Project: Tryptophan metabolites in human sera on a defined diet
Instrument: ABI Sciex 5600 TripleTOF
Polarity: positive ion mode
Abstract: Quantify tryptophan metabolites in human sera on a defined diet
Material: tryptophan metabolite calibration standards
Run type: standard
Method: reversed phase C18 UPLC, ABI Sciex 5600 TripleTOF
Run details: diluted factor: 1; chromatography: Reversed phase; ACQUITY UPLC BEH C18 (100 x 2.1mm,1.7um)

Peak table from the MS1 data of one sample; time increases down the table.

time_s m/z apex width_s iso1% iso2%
1044 113.044 8.6e1 16 - -
1044 204.161 8.5e1 12 - -
1044 170.112 8.4e1 30 - -
1044 214.139 8.1e1 21 - -
1044 139.053 8.0e1 23 - -
1044 161.116 7.9e1 30 - -
1044 101.068 7.5e1 16 - -
1044 223.087 5.9e1 28 - -
1047 288.959 1.1e2 16 - -
1047 269.170 8.8e1 21 - -
1053 215.149 2.0e2 32 - -
1053 103.964 1.9e2 62 - -
1053 336.172 1.8e2 23 - -
1053 428.304 1.5e2 11 - -
1053 151.146 1.3e2 18 - -
1053 253.169 9.9e1 18 - -
1053 306.200 9.7e1 21 - -
1053 171.096 9.1e1 28 - -
1053 125.998 8.8e1 28 - -
1053 381.237 8.6e1 37 - -
1053 265.174 5.8e1 23 - -
1053 80.951 5.5e1 18 - -
1056 338.380 1.8e2 14 - -
1056 241.133 1.3e2 67 - -
1056 102.136 9.9e1 32 - -
1056 139.089 6.4e1 23 - -
1058 94.072 1.6e2 16 - -
1058 125.105 1.5e2 23 - -
1058 109.093 1.1e2 14 - -
1058 351.351 9.5e1 30 - -
1058 144.997 7.7e1 18 - -
1058 111.090 7.7e1 23 - -
1058 149.107 7.3e1 28 - -
1058 168.088 7.1e1 11 - -
1058 171.082 6.4e1 39 - -
1058 170.115 6.3e1 18 - -
1058 100.084 6.2e1 16 - -
1058 57.938 5.6e1 23 - -
1058 337.171 5.6e1 14 - -
1058 140.106 5.3e1 14 - -
1058 137.112 5.2e1 16 - -
1058 115.085 5.2e1 18 - -
1060 229.228 6.7e1 18 - -
1060 147.105 6.2e1 21 - -
1063 155.095 1.0e2 18 - -
1063 191.126 9.7e1 41 - -
1063 123.065 9.0e1 14 - -
1063 288.956 7.6e1 11 - -
1065 99.977 2.2e2 18 - -
1065 185.006 1.2e2 34 - -
1065 95.057 1.0e2 21 - -
1065 151.127 8.9e1 18 - -
1065 343.215 8.1e1 14 - -
1065 121.041 7.8e1 9 - -
1065 297.170 7.2e1 14 - -
1067 75.050 4.3e1 14 - -
1070 81.058 6.0e1 14 - -
1072 59.053 3.4e1 21 - -
1072 75.951 2.5e1 11 - -
1076 54.036 1.0e2 25 - -
1079 315.214 1.9e2 18 - -
1079 200.102 9.7e1 30 - -
1079 229.168 8.9e1 18 - -
1079 141.010 8.5e1 18 - -
1079 249.140 7.6e1 25 - -
1079 123.092 7.4e1 9 - -
1079 181.141 6.7e1 16 - -
1079 56.968 6.4e1 18 - -
1079 235.122 6.4e1 11 - -
1079 149.072 5.4e1 14 - -
1079 83.067 5.1e1 7 - -
1079 101.067 3.5e1 11 - -
1083 255.228 1.9e2 23 - -
1083 283.209 1.6e2 18 - -
1083 226.205 1.3e2 23 - -
1083 325.201 1.1e2 14 - -
1083 223.120 1.1e2 41 - -
1083 113.143 1.0e2 18 - -
1083 461.389 1.0e2 30 - -
1083 281.281 9.9e1 16 - -
1083 356.341 9.5e1 23 - -
1083 369.234 8.7e1 25 - -
1083 197.175 8.0e1 23 - -
1083 213.166 7.0e1 25 - -
1083 279.153 6.5e1 16 - -
1083 326.414 5.4e1 21 - -
1086 327.245 1.1e2 18 - -
1086 385.228 9.4e1 14 - -
1086 199.194 8.3e1 18 - -
1086 413.380 7.9e1 21 - -
1086 293.173 7.6e1 16 - -
1086 271.151 7.3e1 21 - -
1086 353.238 6.4e1 14 - -
1086 80.951 5.9e1 23 - -
1088 428.303 1.8e2 16 - -
1088 369.346 1.6e2 18 - -
1088 95.093 1.0e2 16 - -
1088 496.486 9.9e1 16 - -
1088 239.265 9.5e1 14 - -
1088 243.149 9.2e1 21 - -
